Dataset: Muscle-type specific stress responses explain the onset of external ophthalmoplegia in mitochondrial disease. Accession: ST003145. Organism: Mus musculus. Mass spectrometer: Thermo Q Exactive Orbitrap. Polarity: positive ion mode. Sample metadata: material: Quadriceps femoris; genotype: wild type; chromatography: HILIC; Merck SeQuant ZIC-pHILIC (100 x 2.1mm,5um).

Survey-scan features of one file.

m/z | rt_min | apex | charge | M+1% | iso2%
249.054 | 10.72 | 1.4e5 | - | - | -
246.156 | 10.74 | 1.7e6 | 1 | 11 | 29
190.107 | 10.74 | 9.1e5 | - | - | -
116.034 | 10.74 | 8.3e5 | - | - | -
378.071 | 10.74 | 7.0e5 | - | - | -
164.092 | 10.74 | 6.0e5 | - | - | -
117.066 | 10.74 | 5.2e5 | - | - | -
201.087 | 10.74 | 2.7e5 | - | - | -
58.065 | 10.74 | 2.7e5 | - | - | -
482.892 | 10.74 | 2.0e5 | - | - | -
204.123 | 10.74 | 1.2e5 | - | - | -
259.140 | 10.74 | 1.1e5 | - | - | -
97.991 | 10.74 | 1.0e5 | - | - | -
233.059 | 10.74 | 1.0e5 | - | - | -
214.067 | 10.74 | 1.0e5 | - | - | -
335.064 | 10.74 | 9.7e4 | - | - | -
476.161 | 10.76 | 9.7e5 | 1 | 18 | -
112.051 | 10.76 | 4.4e5 | - | - | -
275.135 | 10.76 | 3.0e5 | - | - | -
360.061 | 10.76 | 2.6e5 | - | - | -
77.036 | 10.76 | 2.2e5 | - | - | -
402.210 | 10.76 | 1.5e5 | - | - | -
405.209 | 10.76 | 1.3e5 | - | - | -
664.115 | 10.76 | 9.3e4 | - | - | -
343.165 | 10.78 | 6.2e5 | - | - | -
328.125 | 10.78 | 2.9e5 | - | - | -
380.123 | 10.78 | 2.0e5 | - | - | -
242.127 | 10.78 | 1.5e5 | - | - | -
129.066 | 10.78 | 1.4e5 | - | - | -
128.071 | 10.78 | 1.1e5 | - | - | -
419.315 | 10.78 | 9.9e4 | - | - | -
418.155 | 10.80 | 2.1e6 | 1 | 15 | 4
133.097 | 10.80 | 5.3e5 | - | - | -
264.039 | 10.80 | 4.0e5 | - | - | -
429.201 | 10.80 | 3.5e5 | - | - | -
560.079 | 10.80 | 2.9e5 | - | - | -
393.209 | 10.80 | 1.8e5 | - | - | -
177.100 | 10.82 | 1.6e6 | - | - | -
351.198 | 10.82 | 1.4e6 | 1 | 15 | -
173.021 | 10.82 | 1.0e6 | - | - | -
116.071 | 10.82 | 7.4e5 | - | - | -
387.191 | 10.82 | 4.6e5 | 1 | 23 | -
158.093 | 10.82 | 3.4e5 | - | - | -
139.018 | 10.82 | 2.5e5 | - | - | -
228.063 | 10.82 | 2.3e5 | - | - | -
141.066 | 10.82 | 2.1e5 | - | - | -
98.984 | 10.82 | 2.1e5 | - | - | -
85.028 | 10.82 | 1.6e5 | - | - | -
232.093 | 10.82 | 1.4e5 | - | - | -
364.064 | 10.82 | 1.3e5 | - | - | -
70.065 | 10.83 | 1.5e6 | - | - | -
113.071 | 10.83 | 1.1e6 | - | - | -
115.087 | 10.83 | 4.5e5 | - | - | -
453.138 | 10.83 | 3.2e5 | - | - | -
160.074 | 10.83 | 3.2e5 | - | - | -
306.059 | 10.83 | 2.4e5 | - | - | -
130.098 | 10.83 | 2.4e5 | - | - | -
114.055 | 10.83 | 2.3e5 | - | - | -
518.219 | 10.83 | 1.8e5 | - | - | -
74.071 | 10.83 | 1.1e5 | - | - | -
442.186 | 10.83 | 1.0e5 | - | - | -
199.181 | 10.83 | 9.4e4 | - | - | -
87.092 | 10.83 | 7.8e4 | - | - | -
239.128 | 10.83 | 7.8e4 | - | - | -
200.103 | 10.85 | 2.6e5 | - | - | -
193.134 | 10.85 | 2.2e5 | - | - | -
249.063 | 10.85 | 1.8e5 | - | - | -
240.142 | 10.85 | 1.7e5 | - | - | -
400.075 | 10.85 | 1.7e5 | - | - | -
220.093 | 10.85 | 1.5e5 | - | - | -
174.016 | 10.85 | 1.4e5 | - | - | -
371.315 | 10.85 | 1.2e5 | - | - | -
212.082 | 10.85 | 8.5e4 | - | - | -
231.026 | 10.87 | 1.4e6 | - | - | -
59.061 | 10.87 | 1.3e6 | - | - | -
128.018 | 10.87 | 1.1e6 | - | - | -
258.109 | 10.87 | 9.5e5 | - | - | -
284.053 | 10.87 | 9.3e5 | - | - | -
195.005 | 10.87 | 7.7e5 | - | - | -
222.112 | 10.87 | 7.7e5 | 1 | 13 | -
87.079 | 10.87 | 7.3e5 | - | - | -
98.984 | 10.87 | 7.3e5 | - | - | -
194.118 | 10.87 | 6.8e5 | - | - | -
247.048 | 10.87 | 6.1e5 | - | - | -
198.088 | 10.87 | 5.8e5 | - | - | -
468.138 | 10.87 | 5.3e5 | - | - | -
248.053 | 10.87 | 5.2e5 | - | - | -
302.064 | 10.87 | 5.0e5 | - | - | -
212.104 | 10.87 | 4.9e5 | - | - | -
145.050 | 10.87 | 4.5e5 | - | - | -
202.180 | 10.87 | 4.4e5 | - | - | -
163.060 | 10.87 | 4.2e5 | - | - | -
121.069 | 10.87 | 3.9e5 | - | - | -
148.080 | 10.87 | 3.7e5 | - | - | -
84.044 | 10.87 | 3.1e5 | - | - | -
376.145 | 10.87 | 3.0e5 | - | - | -
176.164 | 10.87 | 3.0e5 | - | - | -
57.045 | 10.87 | 2.9e5 | - | - | -
176.090 | 10.87 | 2.6e5 | - | - | -
85.028 | 10.87 | 2.2e5 | - | - | -
226.038 | 10.87 | 2.2e5 | - | - | -
111.092 | 10.87 | 2.1e5 | - | - | -
176.039 | 10.87 | 2.1e5 | - | - | -
298.097 | 10.87 | 1.9e5 | - | - | -
306.264 | 10.87 | 1.8e5 | - | - | -
140.011 | 10.87 | 1.8e5 | - | - | -
87.055 | 10.87 | 1.8e5 | - | - | -
178.103 | 10.87 | 1.7e5 | - | - | -
196.080 | 10.87 | 1.7e5 | - | - | -
246.080 | 10.87 | 1.6e5 | - | - | -
117.102 | 10.87 | 1.6e5 | - | - | -
184.181 | 10.87 | 1.5e5 | - | - | -
173.081 | 10.87 | 1.5e5 | - | - | -
159.023 | 10.87 | 1.4e5 | - | - | -
186.185 | 10.87 | 1.4e5 | - | - | -
266.042 | 10.87 | 1.4e5 | - | - | -
196.170 | 10.87 | 1.4e5 | - | - | -
212.212 | 10.87 | 1.3e5 | - | - | -
101.071 | 10.87 | 1.2e5 | - | - | -
212.176 | 10.87 | 9.0e4 | - | - | -
342.139 | 10.89 | 9.8e5 | 1 | 13 | -
342.070 | 10.89 | 7.3e5 | 1 | 11 | -
116.011 | 10.89 | 7.2e5 | - | - | -
123.040 | 10.89 | 5.1e5 | - | - | -
259.092 | 10.89 | 2.7e5 | - | - | -
204.087 | 10.89 | 2.6e5 | - | - | -
130.061 | 10.89 | 2.1e5 | - | - | -
492.192 | 10.89 | 1.3e5 | - | - | -
97.028 | 10.91 | 4.4e5 | - | - | -
608.088 | 10.91 | 3.8e5 | - | - | -
625.115 | 10.91 | 1.9e5 | - | - | -
198.185 | 10.91 | 1.3e5 | - | - | -
119.058 | 10.91 | 1.2e5 | - | - | -
510.160 | 10.91 | 1.0e5 | - | - | -
190.071 | 10.91 | 8.5e4 | - | - | -
176.962 | 10.91 | 8.2e4 | - | - | -
270.101 | 10.93 | 1.2e6 | - | - | -
332.085 | 10.93 | 2.7e5 | - | - | -
441.100 | 10.93 | 1.5e5 | - | - | -
180.087 | 10.93 | 1.1e5 | - | - | -
279.159 | 10.93 | 9.9e4 | - | - | -
332.156 | 10.95 | 1.6e6 | 1 | 11 | -
98.984 | 10.95 | 3.1e5 | - | - | -
615.154 | 10.95 | 2.6e5 | - | - | -
164.067 | 10.95 | 2.0e5 | - | - | -
324.129 | 10.95 | 1.8e5 | - | - | -
667.159 | 10.95 | 1.7e5 | - | - | -
573.143 | 10.95 | 1.7e5 | - | - | -
702.265 | 10.95 | 1.6e5 | 1 | 26 | -
313.176 | 10.95 | 9.8e4 | - | - | -
205.082 | 10.97 | 1.2e6 | - | - | -
212.043 | 10.97 | 9.4e5 | - | - | -
324.059 | 10.97 | 2.6e5 | - | - | -
282.118 | 10.97 | 2.3e5 | - | - | -
212.105 | 10.97 | 2.2e5 | - | - | -
260.053 | 10.97 | 1.4e5 | - | - | -
191.098 | 10.97 | 1.3e5 | - | - | -
202.107 | 10.97 | 1.1e5 | - | - | -
277.139 | 10.97 | 1.1e5 | - | - | -
274.092 | 10.97 | 1.0e5 | - | - | -
329.149 | 10.97 | 1.0e5 | - | - | -
319.125 | 10.97 | 9.9e4 | - | - | -
343.123 | 10.97 | 9.3e4 | - | - | -
399.144 | 10.99 | 1.2e6 | 1 | 18 | -
187.071 | 10.99 | 7.2e5 | 1 | 8 | -
365.105 | 10.99 | 3.8e5 | - | - | -
101.035 | 10.99 | 1.6e5 | - | - | -
443.134 | 10.99 | 1.5e5 | - | - | -
296.064 | 10.99 | 1.4e5 | - | - | -
315.158 | 10.99 | 1.2e5 | - | - | -
326.253 | 10.99 | 1.1e5 | - | - | -
250.093 | 10.99 | 1.1e5 | - | - | -
183.102 | 10.99 | 9.1e4 | - | - | -
90.055 | 11.01 | 1.4e6 | - | - | -
388.181 | 11.01 | 1.2e6 | 1 | 21 | -
257.153 | 11.01 | 2.2e5 | - | - | -
446.187 | 11.01 | 1.8e5 | - | - | -
322.124 | 11.01 | 1.7e5 | - | - | -
263.052 | 11.01 | 1.1e5 | - | - | -
163.054 | 11.01 | 9.0e4 | - | - | -
141.051 | 11.01 | 8.3e4 | - | - | -
262.103 | 11.03 | 1.2e6 | 1 | 11 | -
59.061 | 11.03 | 1.1e6 | - | - | -
148.097 | 11.03 | 7.5e5 | - | - | -
191.066 | 11.03 | 3.6e5 | - | - | -
177.087 | 11.03 | 2.6e5 | - | - | -
284.197 | 11.03 | 2.6e5 | - | - | -
214.099 | 11.03 | 2.0e5 | - | - | -
212.106 | 11.03 | 1.9e5 | - | - | -
245.077 | 11.03 | 1.6e5 | - | - | -
244.093 | 11.03 | 1.4e5 | - | - | -
255.065 | 11.03 | 1.3e5 | - | - | -
381.079 | 11.03 | 1.1e5 | - | - | -
313.151 | 11.05 | 4.3e5 | - | - | -
232.129 | 11.05 | 2.7e5 | - | - | -
323.029 | 11.05 | 1.5e5 | - | - | -
212.032 | 11.05 | 1.2e5 | - | - | -
176.067 | 11.05 | 1.1e5 | - | - | -
182.058 | 11.05 | 1.0e5 | - | - | -
349.134 | 11.05 | 9.8e4 | - | - | -
303.177 | 11.07 | 2.2e5 | - | - | -
275.171 | 11.07 | 1.8e5 | - | - | -
481.096 | 11.07 | 1.1e5 | - | - | -
235.092 | 11.09 | 9.1e5 | - | - | -
347.229 | 11.09 | 8.4e5 | - | - | -
691.170 | 11.09 | 6.7e5 | 1 | 25 | -
150.091 | 11.09 | 2.2e5 | - | - | -
656.137 | 11.09 | 1.2e5 | - | - | -
210.170 | 11.09 | 1.0e5 | - | - | -
292.114 | 11.09 | 1.0e5 | - | - | -
245.042 | 11.09 | 8.7e4 | - | - | -
371.037 | 11.11 | 4.1e5 | - | - | -
452.118 | 11.11 | 3.4e5 | - | - | -
504.124 | 11.11 | 2.9e5 | - | - | -
412.050 | 11.11 | 2.5e5 | - | - | -
102.128 | 11.11 | 1.5e5 | - | - | -
349.233 | 11.13 | 3.4e5 | - | - | -
427.031 | 11.13 | 3.0e5 | - | - | -
331.044 | 11.13 | 2.2e5 | - | - | -
217.082 | 11.13 | 1.7e5 | - | - | -
349.072 | 11.15 | 1.7e6 | - | - | -
137.049 | 11.15 | 1.2e6 | 1 | 13 | 20
230.042 | 11.15 | 5.7e5 | - | - | -
366.080 | 11.15 | 5.5e5 | - | - | -
137.039 | 11.15 | 3.7e5 | - | - | -
474.069 | 11.15 | 1.5e5 | - | - | -
349.037 | 11.17 | 1.9e6 | - | - | -
349.077 | 11.17 | 1.9e6 | - | - | -
137.041 | 11.17 | 1.1e6 | - | - | -
348.881 | 11.17 | 4.4e5 | - | - | -
349.090 | 11.17 | 4.0e5 | - | - | -
349.013 | 11.17 | 2.9e5 | - | - | -
372.187 | 11.17 | 1.2e5 | - | - | -
326.253 | 11.17 | 1.2e5 | - | - | -
95.024 | 11.17 | 1.1e5 | - | - | -
69.033 | 11.17 | 9.5e4 | - | - | -
98.031 | 11.17 | 8.6e4 | - | - | -
233.067 | 11.19 | 2.0e6 | 1 | 12 | -
77.453 | 11.19 | 5.4e5 | - | - | -
77.566 | 11.19 | 3.9e5 | - | - | -
776.083 | 11.19 | 2.2e5 | - | - | -
138.030 | 11.19 | 2.1e5 | - | - | -
384.295 | 11.19 | 1.0e5 | - | - | -
82.053 | 11.20 | 1.4e6 | - | - | -
61.040 | 11.20 | 9.9e5 | - | - | -
119.035 | 11.20 | 7.4e5 | - | - | -
98.984 | 11.20 | 6.3e5 | - | - | -
115.039 | 11.20 | 6.2e5 | - | - | -
87.262 | 11.20 | 4.8e5 | - | - | -
320.091 | 11.20 | 3.7e5 | - | - | -
102.091 | 11.20 | 3.6e5 | - | - | -
241.049 | 11.20 | 3.1e5 | - | - | -
113.107 | 11.20 | 2.6e5 | - | - | -
178.072 | 11.20 | 2.2e5 | - | - | -
160.062 | 11.20 | 1.6e5 | - | - | -
67.029 | 11.20 | 1.3e5 | - | - | -
348.360 | 11.20 | 1.3e5 | - | - | -
138.043 | 11.22 | 2.0e6 | 1 | 7 | -
384.150 | 11.22 | 2.9e5 | - | - | -
233.113 | 11.22 | 2.2e5 | - | - | -
349.748 | 11.22 | 1.3e5 | - | - | -
490.073 | 11.24 | 1.4e6 | 1 | 15 | -
137.040 | 11.24 | 9.2e5 | - | - | -
349.019 | 11.24 | 4.2e5 | - | - | -
133.050 | 11.24 | 1.5e5 | - | - | -
142.026 | 11.26 | 1.8e6 | - | - | -
90.055 | 11.26 | 1.7e6 | - | - | -
81.045 | 11.26 | 8.1e5 | - | - | -
97.040 | 11.26 | 6.0e5 | - | - | -
560.142 | 11.26 | 3.4e5 | - | - | -
137.037 | 11.26 | 2.3e5 | - | - | -
221.077 | 11.26 | 2.2e5 | - | - | -
131.118 | 11.26 | 1.8e5 | - | - | -
180.087 | 11.26 | 1.7e5 | - | - | -
95.060 | 11.26 | 1.7e5 | - | - | -
132.071 | 11.26 | 1.3e5 | - | - | -
148.060 | 11.26 | 1.3e5 | - | - | -
55.029 | 11.26 | 9.9e4 | - | - | -
84.081 | 11.26 | 9.8e4 | - | - | -
128.071 | 11.26 | 9.1e4 | - | - | -
394.112 | 11.28 | 1.0e6 | 1 | 19 | -
138.053 | 11.28 | 1.2e5 | - | - | -
59.061 | 11.30 | 1.2e6 | - | - | -
72.081 | 11.30 | 4.3e5 | - | - | -
289.162 | 11.30 | 1.7e5 | - | - | -
261.119 | 11.32 | 1.7e5 | - | - | -
672.106 | 11.32 | 1.7e5 | - | - | -
112.050 | 11.32 | 1.6e5 | - | - | -
157.074 | 11.32 | 1.4e5 | - | - | -
400.244 | 11.32 | 1.1e5 | - | - | -
228.117 | 11.32 | 9.6e4 | - | - | -
204.134 | 11.32 | 8.5e4 | - | - | -
213.016 | 11.34 | 2.0e6 | 1 | 7 | -
304.162 | 11.34 | 3.4e5 | - | - | -
262.151 | 11.34 | 2.0e5 | - | - | -
284.197 | 11.34 | 1.9e5 | - | - | -
143.118 | 11.34 | 1.9e5 | - | - | -
195.088 | 11.34 | 1.7e5 | - | - | -
290.146 | 11.34 | 1.6e5 | - | - | -
58.065 | 11.34 | 1.6e5 | - | - | -
171.096 | 11.34 | 1.5e5 | - | - | -
243.109 | 11.34 | 1.5e5 | - | - | -
139.018 | 11.34 | 1.1e5 | - | - | -
215.094 | 11.34 | 1.1e5 | - | - | -
134.081 | 11.34 | 1.0e5 | - | - | -
156.070 | 11.34 | 1.0e5 | - | - | -
301.150 | 11.34 | 9.2e4 | - | - | -
371.315 | 11.34 | 8.9e4 | - | - | -
196.080 | 11.34 | 8.3e4 | - | - | -
150.128 | 11.34 | 7.8e4 | - | - | -
248.053 | 11.36 | 1.5e6 | 1 | 6 | -
219.098 | 11.36 | 5.6e5 | - | - | -
505.176 | 11.36 | 2.9e5 | - | - | -
137.042 | 11.36 | 2.7e5 | - | - | -
212.087 | 11.36 | 2.6e5 | - | - | -
276.084 | 11.36 | 2.5e5 | - | - | -
257.153 | 11.36 | 2.1e5 | - | - | -
254.042 | 11.36 | 2.1e5 | - | - | -
132.073 | 11.36 | 1.7e5 | - | - | -
132.082 | 11.36 | 1.3e5 | - | - | -
550.234 | 11.36 | 1.2e5 | - | - | -
461.045 | 11.36 | 1.0e5 | - | - | -
200.067 | 11.36 | 9.6e4 | - | - | -
158.165 | 11.36 | 8.4e4 | - | - | -
523.206 | 11.38 | 1.1e6 | 1 | 23 | 4
335.074 | 11.38 | 6.7e5 | 1 | 12 | -
192.033 | 11.38 | 4.3e5 | - | - | -
205.082 | 11.38 | 2.8e5 | - | - | -
422.036 | 11.38 | 8.5e4 | - | - | -
447.031 | 11.40 | 1.7e6 | 1 | 12 | -
226.082 | 11.40 | 1.0e5 | - | - | -
325.113 | 11.42 | 4.2e5 | - | - | -
487.166 | 11.42 | 2.6e5 | 1 | 27 | -
389.132 | 11.42 | 1.9e5 | - | - | -
348.071 | 11.42 | 1.6e5 | - | - | -
276.155 | 11.44 | 4.0e5 | 1 | 13 | -
219.134 | 11.44 | 2.4e5 | - | - | -
58.022 | 11.44 | 2.0e5 | - | - | -
545.008 | 11.44 | 1.8e5 | - | - | -
263.053 | 11.44 | 1.5e5 | - | - | -
342.139 | 11.44 | 1.4e5 | - | - | -
357.934 | 11.44 | 1.4e5 | - | - | -
138.103 | 11.44 | 9.8e4 | - | - | -
504.192 | 11.44 | 8.8e4 | - | - | -
603.153 | 11.46 | 8.9e5 | 1 | 23 | 7
287.064 | 11.46 | 3.1e5 | - | - | -
262.139 | 11.46 | 1.4e5 | - | - | -
511.107 | 11.46 | 1.4e5 | - | - | -
243.027 | 11.46 | 9.3e4 | - | - | -
360.140 | 11.46 | 8.4e4 | - | - | -
196.961 | 11.50 | 1.3e6 | - | - | -
232.140 | 11.50 | 7.9e4 | - | - | -
116.011 | 11.52 | 1.5e6 | - | - | -
98.984 | 11.52 | 7.3e5 | - | - | -
82.053 | 11.52 | 7.1e5 | - | - | -
116.107 | 11.52 | 2.4e5 | - | - | -
414.884 | 11.52 | 2.0e5 | - | - | -
140.011 | 11.52 | 1.7e5 | - | - | -
288.129 | 11.52 | 1.2e5 | - | - | -
701.130 | 11.52 | 1.1e5 | - | - | -
163.060 | 11.52 | 9.3e4 | - | - | -
311.964 | 11.54 | 9.7e5 | - | - | -
409.941 | 11.54 | 9.5e5 | - | - | -
392.915 | 11.54 | 6.8e5 | - | - | -
447.067 | 11.54 | 6.0e5 | 1 | 14 | -
294.938 | 11.54 | 5.2e5 | - | - | -
703.872 | 11.54 | 1.2e5 | - | - | -
507.919 | 11.56 | 7.3e5 | - | - | -
213.988 | 11.56 | 7.1e5 | - | - | -
490.892 | 11.56 | 3.2e5 | - | - | -
605.895 | 11.56 | 3.0e5 | - | - | -
588.869 | 11.56 | 1.2e5 | - | - | -
336.894 | 11.58 | 2.5e5 | - | - | -
256.928 | 11.58 | 2.4e5 | - | - | -
353.921 | 11.58 | 1.1e5 | - | - | -
191.066 | 11.60 | 4.6e5 | 1 | 6 | -
101.107 | 11.62 | 8.2e4 | - | - | -
171.005 | 11.64 | 4.3e5 | - | - | -
261.037 | 11.64 | 1.5e5 | - | - | -
433.887 | 11.64 | 1.1e5 | - | - | -
358.172 | 11.64 | 1.1e5 | - | - | -
329.157 | 11.64 | 1.1e5 | - | - | -
188.032 | 11.64 | 9.0e4 | - | - | -
98.984 | 11.66 | 5.1e5 | - | - | -
416.860 | 11.66 | 2.1e5 | - | - | -
219.005 | 11.66 | 1.9e5 | - | - | -
273.037 | 11.66 | 1.5e5 | - | - | -
190.119 | 11.66 | 9.7e4 | - | - | -
400.145 | 11.68 | 2.0e5 | - | - | -
427.095 | 11.70 | 2.0e5 | 1 | 16 | -
90.055 | 11.76 | 8.9e5 | - | - | -
619.257 | 11.76 | 1.1e5 | 1 | 28 | -
104.071 | 11.78 | 1.1e6 | - | - | -
291.130 | 11.78 | 3.3e5 | 1 | 10 | -
281.600 | 11.78 | 2.7e5 | 2 | 18 | -
198.097 | 11.78 | 2.3e5 | - | - | -
218.125 | 11.78 | 1.3e5 | - | - | -
300.984 | 11.80 | 1.5e5 | - | - | -
405.009 | 11.80 | 1.4e5 | - | - | -
391.146 | 11.80 | 1.2e5 | - | - | -
